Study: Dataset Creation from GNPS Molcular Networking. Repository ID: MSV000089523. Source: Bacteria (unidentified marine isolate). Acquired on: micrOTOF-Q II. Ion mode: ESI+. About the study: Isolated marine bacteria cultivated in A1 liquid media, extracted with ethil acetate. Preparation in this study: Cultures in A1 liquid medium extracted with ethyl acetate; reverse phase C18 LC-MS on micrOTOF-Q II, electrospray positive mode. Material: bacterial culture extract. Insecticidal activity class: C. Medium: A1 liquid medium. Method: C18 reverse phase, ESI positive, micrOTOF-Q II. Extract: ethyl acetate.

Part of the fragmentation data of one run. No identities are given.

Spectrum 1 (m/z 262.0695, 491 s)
ABUNDANT, >30% at m/z 103.050 104.055 130.065 146.063 174.058.
LESS ABUNDANT, 10-30% at m/z 100.080 102.048 117.106 118.062 128.063.

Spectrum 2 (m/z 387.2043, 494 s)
ABUNDANT, >30% at m/z 369.188 387.199.
LESS ABUNDANT, 10-30% at m/z 121.058 123.076 365.067 370.190 385.187.
LOW ABUNDANCE, <10% at m/z 96.058 158.061 281.101.

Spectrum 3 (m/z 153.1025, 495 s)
ABUNDANT, >30% at m/z 111.056.
LESS ABUNDANT, 10-30% at m/z 111.699 124.670.
LOW ABUNDANCE, <10% at m/z 110.530 110.638 111.204 111.848 112.576 144.986.

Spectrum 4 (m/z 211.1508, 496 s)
ABUNDANT, >30% at m/z 98.057 114.091.
LESS ABUNDANT, 10-30% at m/z 110.061 138.126.
LOW ABUNDANCE, <10% at m/z 95.066 97.066 99.059 115.054 127.085 183.149.

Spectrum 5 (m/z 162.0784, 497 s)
ABUNDANT, >30% at m/z 103.057 105.068 106.071 135.061.
LESS ABUNDANT, 10-30% at m/z 116.036.

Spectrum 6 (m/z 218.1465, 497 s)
ABUNDANT, >30% at m/z 133.050 150.079 162.079.
LESS ABUNDANT, 10-30% at m/z 106.039 108.053 151.079.
LOW ABUNDANCE, <10% at m/z 123.065 134.052 163.080.

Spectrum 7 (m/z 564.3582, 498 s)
ABUNDANT, >30% at m/z 356.067 547.330 564.360.
LESS ABUNDANT, 10-30% at m/z 328.072 353.139 357.071 374.076 474.200 510.216 538.209.

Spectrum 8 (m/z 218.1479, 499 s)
ABUNDANT, >30% at m/z 133.050 150.080 162.079.
LESS ABUNDANT, 10-30% at m/z 106.039 108.053 151.079.
LOW ABUNDANCE, <10% at m/z 107.043 123.065 134.054 163.080.

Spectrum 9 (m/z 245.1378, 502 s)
ABUNDANT, >30% at m/z 103.051 120.079.
LESS ABUNDANT, 10-30% at m/z 98.054 154.075.
LOW ABUNDANCE, <10% at m/z 91.050 104.058 105.068 112.024 121.081 137.070.

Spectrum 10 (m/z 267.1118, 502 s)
ABUNDANT, >30% at m/z 91.048 114.090 118.060 130.064 134.099 265.099.
LESS ABUNDANT, 10-30% at m/z 89.041 120.060 167.089 206.092.

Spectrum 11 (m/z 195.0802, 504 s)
ABUNDANT, >30% at m/z 94.057 96.999 103.054 104.048 105.036 108.072 121.065 125.068 133.091 135.044.

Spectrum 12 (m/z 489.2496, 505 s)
ABUNDANT, >30% at m/z 120.079 154.075.
LESS ABUNDANT, 10-30% at m/z 98.057 245.130.
LOW ABUNDANCE, <10% at m/z 103.052 105.067 112.025 121.083 131.048 246.132.

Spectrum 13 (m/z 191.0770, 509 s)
ABUNDANT, >30% at m/z 91.047 92.044 103.049 104.051 106.059 107.045 120.067 121.069 125.092 160.068.

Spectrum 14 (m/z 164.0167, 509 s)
ABUNDANT, >30% at m/z 94.057 104.043 105.062 106.068 108.058 109.007 134.099 137.087.
LESS ABUNDANT, 10-30% at m/z 121.006 122.006.

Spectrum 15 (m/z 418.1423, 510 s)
ABUNDANT, >30% at m/z 302.102.
LESS ABUNDANT, 10-30% at m/z 131.067 303.102 358.127 399.189 416.161.
LOW ABUNDANCE, <10% at m/z 283.137 372.222 378.134 391.133.

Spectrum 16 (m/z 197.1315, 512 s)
ABUNDANT, >30% at m/z 91.059 94.057 100.105 102.059 107.054 109.074 122.037 136.047 137.071 140.072.

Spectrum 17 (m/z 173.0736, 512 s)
ABUNDANT, >30% at m/z 106.103 112.019 112.106 117.059 126.034.
LESS ABUNDANT, 10-30% at m/z 102.128 113.024 114.032 129.062 146.053.

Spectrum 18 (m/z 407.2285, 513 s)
ABUNDANT, >30% at m/z 390.196 407.226.
LESS ABUNDANT, 10-30% at m/z 389.180.
LOW ABUNDANCE, <10% at m/z 256.137 264.107 281.158 348.181 371.128 377.127 391.219.

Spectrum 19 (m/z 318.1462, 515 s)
ABUNDANT, >30% at m/z 103.055 130.063 261.107 271.136 288.125 300.137 316.154.
LESS ABUNDANT, 10-30% at m/z 257.066 289.131 302.136.

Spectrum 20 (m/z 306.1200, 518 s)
ABUNDANT, >30% at m/z 304.139 306.124.
LESS ABUNDANT, 10-30% at m/z 110.071 259.069 266.120 274.119 276.103 289.082 290.082 304.243.

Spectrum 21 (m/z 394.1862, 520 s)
ABUNDANT, >30% at m/z 130.064 284.138.
LESS ABUNDANT, 10-30% at m/z 111.057 285.144.
LOW ABUNDANCE, <10% at m/z 112.058 170.066 283.128 286.142 296.136 392.175.

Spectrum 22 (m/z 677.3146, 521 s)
ABUNDANT, >30% at m/z 284.139 394.188.
LESS ABUNDANT, 10-30% at m/z 111.054 130.062 285.136 395.181.
LOW ABUNDANCE, <10% at m/z 393.101 393.165 443.160 675.249.

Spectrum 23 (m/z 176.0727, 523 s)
ABUNDANT, >30% at m/z 103.051 118.063 130.065.
LESS ABUNDANT, 10-30% at m/z 91.053 102.045 104.056 117.056 131.072.
LOW ABUNDANCE, <10% at m/z 116.043 119.066.

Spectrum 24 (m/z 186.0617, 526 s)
ABUNDANT, >30% at m/z 126.038.
LESS ABUNDANT, 10-30% at m/z 99.023 112.020 113.029 127.040.
LOW ABUNDANCE, <10% at m/z 97.011 100.035 114.024 128.037.

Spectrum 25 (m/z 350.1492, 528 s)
ABUNDANT, >30% at m/z 130.065.
LESS ABUNDANT, 10-30% at m/z 348.178.
LOW ABUNDANCE, <10% at m/z 131.067 136.059 244.060 275.103 289.031 306.140 330.184 335.119.

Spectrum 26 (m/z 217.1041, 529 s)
ABUNDANT, >30% at m/z 103.052 118.064 130.064.
LESS ABUNDANT, 10-30% at m/z 157.077.
LOW ABUNDANCE, <10% at m/z 91.052 100.037 102.043 117.057 119.067 131.067.

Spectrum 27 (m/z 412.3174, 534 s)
ABUNDANT, >30% at m/z 412.320.
LESS ABUNDANT, 10-30% at m/z 410.155.
LOW ABUNDANCE, <10% at m/z 119.068 146.054 268.095 298.123 299.136 319.137 396.230 410.288.

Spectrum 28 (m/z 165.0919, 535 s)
ABUNDANT, >30% at m/z 92.061 103.047 105.066 107.046 121.070 126.048 134.054 141.054 149.113.
LESS ABUNDANT, 10-30% at m/z 94.065.

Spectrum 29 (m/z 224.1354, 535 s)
ABUNDANT, >30% at m/z 91.050 103.053 104.061 105.067 107.048 119.047 121.063 134.072 135.045 165.092.

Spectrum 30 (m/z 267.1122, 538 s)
ABUNDANT, >30% at m/z 265.101.
LOW ABUNDANCE, <10% at m/z 86.064 103.045 117.057 118.061 121.066 130.066 134.063 144.081 248.113.

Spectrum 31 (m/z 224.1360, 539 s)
ABUNDANT, >30% at m/z 91.051 103.053 104.061 105.065 107.049 119.047 121.063 165.092.
LESS ABUNDANT, 10-30% at m/z 134.073 150.066.

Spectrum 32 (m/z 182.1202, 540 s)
ABUNDANT, >30% at m/z 103.059 107.044 110.001.
LESS ABUNDANT, 10-30% at m/z 107.988 111.997 118.037 119.059 121.065 135.035 166.109.

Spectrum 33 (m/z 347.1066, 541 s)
ABUNDANT, >30% at m/z 347.108.
LOW ABUNDANCE, <10% at m/z 130.069 301.065 317.064 318.061 319.056 323.108 328.160 329.090 345.142.

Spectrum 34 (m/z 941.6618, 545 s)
ABUNDANT, >30% at m/z 414.331 415.339.
LESS ABUNDANT, 10-30% at m/z 313.161 383.931 389.149 401.116 416.368 438.944 611.054 700.401.

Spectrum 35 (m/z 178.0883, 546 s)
ABUNDANT, >30% at m/z 104.046 105.056 106.064 134.060.
LESS ABUNDANT, 10-30% at m/z 107.072 108.009 109.057 117.058 120.049 178.089.

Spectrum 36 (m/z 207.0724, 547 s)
ABUNDANT, >30% at m/z 95.013 100.073 104.046 105.069 106.063 110.050 115.052 122.098 146.102 189.061.

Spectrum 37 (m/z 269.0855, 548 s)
ABUNDANT, >30% at m/z 102.053 117.087 121.023 122.053 128.063 135.040 136.059 165.067 166.060 267.129.

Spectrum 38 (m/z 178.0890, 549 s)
ABUNDANT, >30% at m/z 104.049 105.057 106.063 117.057 120.044 134.061.
LESS ABUNDANT, 10-30% at m/z 107.063 109.052 121.057 135.062.

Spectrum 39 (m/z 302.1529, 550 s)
ABUNDANT, >30% at m/z 284.137 287.080 300.134.
LESS ABUNDANT, 10-30% at m/z 130.066 143.068 259.098 264.118 283.119 286.179 288.083.

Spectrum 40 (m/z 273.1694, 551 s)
ABUNDANT, >30% at m/z 273.167.
LESS ABUNDANT, 10-30% at m/z 95.073 105.066 121.097 123.080.
LOW ABUNDANCE, <10% at m/z 103.048 107.088 119.083 134.060 135.112.

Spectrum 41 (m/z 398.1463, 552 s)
ABUNDANT, >30% at m/z 266.105 398.149.
LESS ABUNDANT, 10-30% at m/z 267.112.
LOW ABUNDANCE, <10% at m/z 130.060 134.054 268.105 298.076 379.176 381.140 396.217.

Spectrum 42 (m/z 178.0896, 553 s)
ABUNDANT, >30% at m/z 104.048 105.053 106.065 109.053 117.062 120.045 134.057.
LESS ABUNDANT, 10-30% at m/z 95.031 107.056 178.090.

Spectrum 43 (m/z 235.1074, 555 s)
ABUNDANT, >30% at m/z 91.052 95.046 107.054 115.054 125.059 151.041 191.071.
LESS ABUNDANT, 10-30% at m/z 105.068 123.044 135.078.

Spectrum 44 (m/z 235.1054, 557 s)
ABUNDANT, >30% at m/z 115.054 151.041 191.074.
LESS ABUNDANT, 10-30% at m/z 91.050 107.051 125.060 135.078 192.075.
LOW ABUNDANCE, <10% at m/z 117.068 121.063.

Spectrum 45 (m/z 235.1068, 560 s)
ABUNDANT, >30% at m/z 107.050 115.054 125.059 151.039 191.074.
LESS ABUNDANT, 10-30% at m/z 91.050 105.066 117.071 121.061 135.077.

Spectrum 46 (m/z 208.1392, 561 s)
ABUNDANT, >30% at m/z 103.053 121.064.
LESS ABUNDANT, 10-30% at m/z 91.050.
LOW ABUNDANCE, <10% at m/z 93.066 102.043 104.056 122.066.

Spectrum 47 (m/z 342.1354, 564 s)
ABUNDANT, >30% at m/z 118.072 262.102 272.077 283.055 300.129 308.151 323.168 324.067 327.103 340.169.

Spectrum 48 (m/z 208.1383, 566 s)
ABUNDANT, >30% at m/z 103.053 121.063.
LESS ABUNDANT, 10-30% at m/z 91.049.
LOW ABUNDANCE, <10% at m/z 93.063 94.066 95.013 102.043 104.056 105.056 122.067.

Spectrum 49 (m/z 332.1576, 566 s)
ABUNDANT, >30% at m/z 131.062 132.050 146.057 296.223 313.140 314.133 314.225 315.149 330.183.
LESS ABUNDANT, 10-30% at m/z 110.052.

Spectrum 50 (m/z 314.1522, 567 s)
ABUNDANT, >30% at m/z 130.063 132.043 298.158 312.164.
LESS ABUNDANT, 10-30% at m/z 268.112 270.155 272.106 288.168 298.246 299.125.

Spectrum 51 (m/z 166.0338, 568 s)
ABUNDANT, >30% at m/z 95.060 97.078 111.055 125.070.
LESS ABUNDANT, 10-30% at m/z 97.005 107.076 109.066 123.102 124.062 125.005.

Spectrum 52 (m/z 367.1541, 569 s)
ABUNDANT, >30% at m/z 307.127 367.155.
LESS ABUNDANT, 10-30% at m/z 281.146 349.154 350.154 365.155.
LOW ABUNDANCE, <10% at m/z 105.070 123.057 130.060 164.102.

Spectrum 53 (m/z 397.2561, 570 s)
ABUNDANT, >30% at m/z 397.250.
LESS ABUNDANT, 10-30% at m/z 285.157 395.051 395.203.
LOW ABUNDANCE, <10% at m/z 117.063 130.068 264.104 277.112 287.114 353.150.

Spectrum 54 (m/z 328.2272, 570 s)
ABUNDANT, >30% at m/z 98.092 328.227.
LESS ABUNDANT, 10-30% at m/z 104.054 105.026 130.060 257.094.
LOW ABUNDANCE, <10% at m/z 283.137 310.224 312.152 326.125.

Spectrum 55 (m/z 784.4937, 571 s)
ABUNDANT, >30% at m/z 784.487.
LESS ABUNDANT, 10-30% at m/z 279.121 437.040 461.255 600.019 767.453.
LOW ABUNDANCE, <10% at m/z 286.108 442.181 488.220 544.132.

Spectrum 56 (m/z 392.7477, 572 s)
ABUNDANT, >30% at m/z 130.056 143.088 263.089 284.144 296.118 329.127 331.125 333.101 377.144 391.198.

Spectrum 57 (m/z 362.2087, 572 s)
ABUNDANT, >30% at m/z 362.205.
LOW ABUNDANCE, <10% at m/z 268.070 319.059 319.121 320.068 344.161 345.257 346.116 347.200 360.184.

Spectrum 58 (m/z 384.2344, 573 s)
ABUNDANT, >30% at m/z 130.064 130.152 271.061 301.113 309.018 319.099 321.115 341.165 366.176 382.192.

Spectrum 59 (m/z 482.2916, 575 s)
ABUNDANT, >30% at m/z 482.291.
LOW ABUNDANCE, <10% at m/z 95.076 123.080 326.149 377.241 406.130 463.185 465.230 466.219 467.165.

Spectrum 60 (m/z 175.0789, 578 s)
ABUNDANT, >30% at m/z 102.048 104.063 105.066 107.044 114.122 117.064 118.063 120.081 133.067 175.080.

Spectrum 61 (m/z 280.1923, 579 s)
ABUNDANT, >30% at m/z 94.057 122.061 130.046 142.057 262.176.
LESS ABUNDANT, 10-30% at m/z 91.049 95.068 110.970 144.077 263.161.

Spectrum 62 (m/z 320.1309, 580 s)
ABUNDANT, >30% at m/z 130.062 276.143 304.103 318.121.
LESS ABUNDANT, 10-30% at m/z 159.085 223.004 258.117 275.108 277.137 318.217.

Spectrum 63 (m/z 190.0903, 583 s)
ABUNDANT, >30% at m/z 102.083 103.051 108.089 115.057 116.056 117.063 181.836.
LESS ABUNDANT, 10-30% at m/z 97.071 104.064 119.044.

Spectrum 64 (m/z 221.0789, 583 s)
ABUNDANT, >30% at m/z 115.053 139.056 140.054.
LESS ABUNDANT, 10-30% at m/z 89.032 95.016 117.062 128.052 143.069 166.063 168.065.

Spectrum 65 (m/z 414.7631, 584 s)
ABUNDANT, >30% at m/z 98.093 412.315.
LESS ABUNDANT, 10-30% at m/z 105.059 133.117 256.109 329.157 370.995 378.148 397.135 413.189.

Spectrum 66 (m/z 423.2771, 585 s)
ABUNDANT, >30% at m/z 283.104 326.110 327.203 338.091 339.193 363.105 373.298 391.165 406.140 421.199.

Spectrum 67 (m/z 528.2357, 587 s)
ABUNDANT, >30% at m/z 130.064 286.155.
LESS ABUNDANT, 10-30% at m/z 243.086 287.156.
LOW ABUNDANCE, <10% at m/z 118.063 131.065 132.077 172.095.

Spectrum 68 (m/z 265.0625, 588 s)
ABUNDANT, >30% at m/z 98.089 110.056 117.042 119.056 122.107 126.057 129.074 130.067 246.085 263.115.

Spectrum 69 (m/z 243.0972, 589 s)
ABUNDANT, >30% at m/z 103.054.
LESS ABUNDANT, 10-30% at m/z 104.052 116.051 118.064 130.060.
LOW ABUNDANCE, <10% at m/z 91.052 102.045 117.055 128.045 172.092.

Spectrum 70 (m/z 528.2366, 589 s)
ABUNDANT, >30% at m/z 130.066 286.154.
LESS ABUNDANT, 10-30% at m/z 243.088 287.154.
LOW ABUNDANCE, <10% at m/z 131.065 132.076 172.094 244.084 284.137 526.183.

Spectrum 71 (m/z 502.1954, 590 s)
ABUNDANT, >30% at m/z 243.090 261.095.
LESS ABUNDANT, 10-30% at m/z 105.069 172.087 198.063 287.135 336.127 469.117 500.300 502.193.

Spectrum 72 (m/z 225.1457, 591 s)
ABUNDANT, >30% at m/z 102.043 115.049 128.047 155.070 182.076.
LESS ABUNDANT, 10-30% at m/z 51.048 103.049 116.065 157.092 225.142.

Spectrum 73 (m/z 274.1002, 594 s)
ABUNDANT, >30% at m/z 103.053 105.075 106.074 115.049 116.049 119.088 121.070 129.067 141.063 257.134.

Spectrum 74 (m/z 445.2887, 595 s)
ABUNDANT, >30% at m/z 133.084 269.140 283.102 301.165 312.124 358.136 372.151 409.270 412.298 443.175.

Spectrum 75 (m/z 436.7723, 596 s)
ABUNDANT, >30% at m/z 108.051 121.092 280.089 284.151 296.161 322.100 419.195 420.271 434.297 435.164.

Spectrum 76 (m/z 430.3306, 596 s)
ABUNDANT, >30% at m/z 430.334.
LESS ABUNDANT, 10-30% at m/z 428.325.
LOW ABUNDANCE, <10% at m/z 293.142 315.158 324.073 379.176 412.302 413.309 428.053 428.147.

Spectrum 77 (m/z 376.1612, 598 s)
ABUNDANT, >30% at m/z 95.048 110.023 117.064 132.059 282.115 294.141 345.132 357.134 374.199 376.160.

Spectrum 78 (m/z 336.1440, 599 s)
ABUNDANT, >30% at m/z 319.147 320.129 334.212.
LESS ABUNDANT, 10-30% at m/z 105.069 273.126 279.108 291.162 292.187 316.122 317.152.

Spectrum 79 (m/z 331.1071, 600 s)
ABUNDANT, >30% at m/z 331.109.
LESS ABUNDANT, 10-30% at m/z 130.062.
LOW ABUNDANCE, <10% at m/z 117.055 131.069 275.113 285.113 300.080 304.200 314.168 329.180.

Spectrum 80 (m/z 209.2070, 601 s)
ABUNDANT, >30% at m/z 104.047 115.053 127.120.
LESS ABUNDANT, 10-30% at m/z 95.052 97.036 98.007 98.054 109.096 114.103 125.022.

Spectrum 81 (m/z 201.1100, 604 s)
ABUNDANT, >30% at m/z 91.051 103.050 107.053 115.058.
LESS ABUNDANT, 10-30% at m/z 94.047 95.054 102.040 122.107 132.071 144.049.

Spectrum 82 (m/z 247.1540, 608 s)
ABUNDANT, >30% at m/z 103.053 120.080.
LESS ABUNDANT, 10-30% at m/z 91.049 105.070 113.037 118.068 121.086.
LOW ABUNDANCE, <10% at m/z 100.074 104.058 174.129.

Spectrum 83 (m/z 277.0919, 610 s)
ABUNDANT, >30% at m/z 91.055 92.053 116.082 120.036 130.068 139.107 251.108 255.154 261.032 275.108.

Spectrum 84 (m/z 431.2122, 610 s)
ABUNDANT, >30% at m/z 98.093 428.311 429.338.
LESS ABUNDANT, 10-30% at m/z 107.061 112.100 348.068 366.179 387.208 411.192 412.320.

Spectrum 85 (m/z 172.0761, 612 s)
ABUNDANT, >30% at m/z 102.042 115.048 129.053.
LESS ABUNDANT, 10-30% at m/z 103.049 112.039 113.037 114.036 116.076 128.049 130.095.

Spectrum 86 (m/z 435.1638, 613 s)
ABUNDANT, >30% at m/z 107.048 399.153 417.161 433.344.
LESS ABUNDANT, 10-30% at m/z 307.088 356.139 381.125 418.145 432.351 433.215.

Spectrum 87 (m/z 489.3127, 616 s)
ABUNDANT, >30% at m/z 257.081 260.138 487.273 489.314.
LESS ABUNDANT, 10-30% at m/z 133.079 291.118 412.155 418.163 430.113 471.232.

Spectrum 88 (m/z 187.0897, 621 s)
ABUNDANT, >30% at m/z 91.053 117.054 118.046 119.047 120.044 187.087.
LESS ABUNDANT, 10-30% at m/z 104.051 115.059 132.050 146.063.

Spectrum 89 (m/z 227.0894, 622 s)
ABUNDANT, >30% at m/z 140.049.
LESS ABUNDANT, 10-30% at m/z 113.040 141.052.
LOW ABUNDANCE, <10% at m/z 89.029 114.046 166.054 167.065 185.073.

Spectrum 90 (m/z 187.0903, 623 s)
ABUNDANT, >30% at m/z 91.051 103.049 105.041 117.056 118.051 119.043 120.042 187.089.
LESS ABUNDANT, 10-30% at m/z 90.041 104.046.

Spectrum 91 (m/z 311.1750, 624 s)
ABUNDANT, >30% at m/z 311.178.
LESS ABUNDANT, 10-30% at m/z 293.165.
LOW ABUNDANCE, <10% at m/z 103.048 106.058 143.066 182.089 254.073 266.166 292.128 294.168.

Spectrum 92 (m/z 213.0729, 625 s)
ABUNDANT, >30% at m/z 98.056 115.053.
LESS ABUNDANT, 10-30% at m/z 91.052 92.051 95.043 102.043 111.107 114.088 116.058 169.072.

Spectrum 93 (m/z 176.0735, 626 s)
ABUNDANT, >30% at m/z 104.048 114.034 115.042.
LESS ABUNDANT, 10-30% at m/z 103.051 105.052 116.041.
LOW ABUNDANCE, <10% at m/z 89.034 102.033 130.056 143.033.

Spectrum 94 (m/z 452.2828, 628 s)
ABUNDANT, >30% at m/z 452.281.
LOW ABUNDANCE, <10% at m/z 91.049 105.064 109.098 121.097 133.097 144.049 300.108 315.158 450.212.

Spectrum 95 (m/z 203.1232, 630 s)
ABUNDANT, >30% at m/z 115.054 117.061 144.081.
LESS ABUNDANT, 10-30% at m/z 91.051 116.058 118.064 143.073 145.082.
LOW ABUNDANCE, <10% at m/z 103.052 127.051.

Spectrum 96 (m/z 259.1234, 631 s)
ABUNDANT, >30% at m/z 259.125.
LESS ABUNDANT, 10-30% at m/z 154.065.
LOW ABUNDANCE, <10% at m/z 91.047 105.065 115.049 130.064 155.064 181.072 255.085 257.109.

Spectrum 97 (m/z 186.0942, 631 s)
ABUNDANT, >30% at m/z 98.063 99.019 112.024 112.106 115.054 117.057 120.041 130.057 131.046 159.082.

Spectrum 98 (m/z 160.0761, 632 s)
ABUNDANT, >30% at m/z 118.062.
LESS ABUNDANT, 10-30% at m/z 91.047 93.063 107.042 131.072.
LOW ABUNDANCE, <10% at m/z 100.000.

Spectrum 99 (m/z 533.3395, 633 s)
ABUNDANT, >30% at m/z 133.087 271.101 273.108 283.172 316.168 331.125 332.147 384.103 515.169 531.277.

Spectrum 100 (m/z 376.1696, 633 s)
ABUNDANT, >30% at m/z 376.165.
LESS ABUNDANT, 10-30% at m/z 374.184.
LOW ABUNDANCE, <10% at m/z 105.062 277.121 310.090 311.105 316.141 348.168 357.182 359.115.

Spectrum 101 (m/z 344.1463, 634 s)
ABUNDANT, >30% at m/z 285.105.
LESS ABUNDANT, 10-30% at m/z 286.106.
LOW ABUNDANCE, <10% at m/z 103.082 105.072 126.036 281.102 287.096 324.170 325.147 342.136.

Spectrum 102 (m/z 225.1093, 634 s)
ABUNDANT, >30% at m/z 97.060 106.059 140.056 152.062.
LESS ABUNDANT, 10-30% at m/z 102.046 104.042 113.056 122.103 123.086 141.987.

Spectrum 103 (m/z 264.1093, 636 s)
ABUNDANT, >30% at m/z 97.008 103.054 115.050 130.067 246.097.
LESS ABUNDANT, 10-30% at m/z 116.055 129.068 167.073 262.117 264.106.

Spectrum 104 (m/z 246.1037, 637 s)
ABUNDANT, >30% at m/z 103.057 104.050 110.113 115.055 116.067 120.075 121.074 128.052 130.037 143.064.

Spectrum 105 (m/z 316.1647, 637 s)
ABUNDANT, >30% at m/z 130.062 270.157 298.162 299.156.
LESS ABUNDANT, 10-30% at m/z 91.049 105.061 254.095 281.121 300.155 314.251.

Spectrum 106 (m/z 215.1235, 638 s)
ABUNDANT, >30% at m/z 107.052 115.049 121.075.
LESS ABUNDANT, 10-30% at m/z 94.064 96.073 103.056 106.068 116.063 130.065 139.093.

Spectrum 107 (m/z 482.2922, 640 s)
ABUNDANT, >30% at m/z 482.290.
LESS ABUNDANT, 10-30% at m/z 119.082 414.162 463.107 480.229.
LOW ABUNDANCE, <10% at m/z 130.056 251.042 310.075 320.121 347.136.

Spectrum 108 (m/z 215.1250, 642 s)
ABUNDANT, >30% at m/z 107.052 115.054 121.075.
LESS ABUNDANT, 10-30% at m/z 119.053 139.086.
LOW ABUNDANCE, <10% at m/z 116.055 122.080 127.053 128.059 145.057.

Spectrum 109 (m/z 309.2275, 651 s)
ABUNDANT, >30% at m/z 107.071 262.088 263.113 265.129 270.303 291.119 293.113 295.101 306.096 307.152.

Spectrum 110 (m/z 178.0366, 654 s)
ABUNDANT, >30% at m/z 89.008 90.016 93.056 95.005 106.064 115.050 117.050 120.090 121.067 132.080.

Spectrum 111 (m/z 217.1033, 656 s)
ABUNDANT, >30% at m/z 104.047 105.038 106.039 107.046 118.064 119.061 131.054 145.080 174.082.
LESS ABUNDANT, 10-30% at m/z 146.081.

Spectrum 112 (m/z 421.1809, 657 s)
ABUNDANT, >30% at m/z 284.137 296.142.
LESS ABUNDANT, 10-30% at m/z 96.043 120.046 130.059 138.053.
LOW ABUNDANCE, <10% at m/z 286.148 378.150 379.172 419.198.

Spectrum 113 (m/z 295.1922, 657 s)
ABUNDANT, >30% at m/z 97.075 103.053 104.055 110.099 111.108 116.055 120.065 121.099 260.160 266.128.

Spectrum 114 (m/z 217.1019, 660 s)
ABUNDANT, >30% at m/z 104.055 107.051 108.064 109.065 115.054 118.061 119.058 132.046 133.050 145.071.

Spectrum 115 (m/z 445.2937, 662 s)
ABUNDANT, >30% at m/z 445.296.
LESS ABUNDANT, 10-30% at m/z 427.288.
LOW ABUNDANCE, <10% at m/z 105.067 287.118 311.199 409.275 428.285 429.287 443.210 443.300.

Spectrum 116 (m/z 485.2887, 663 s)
ABUNDANT, >30% at m/z 483.226 485.284.
LESS ABUNDANT, 10-30% at m/z 255.064 263.089 283.187 284.140 285.132 338.066 465.232 466.245.

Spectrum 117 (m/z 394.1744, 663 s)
ABUNDANT, >30% at m/z 282.122 376.164.
LESS ABUNDANT, 10-30% at m/z 95.046 130.067 283.132 294.120 377.172.
LOW ABUNDANCE, <10% at m/z 157.076 348.174 392.147.

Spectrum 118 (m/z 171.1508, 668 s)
ABUNDANT, >30% at m/z 89.067 112.115 117.065 130.058 142.044 169.076.
LESS ABUNDANT, 10-30% at m/z 88.998 115.040 126.033 156.829.
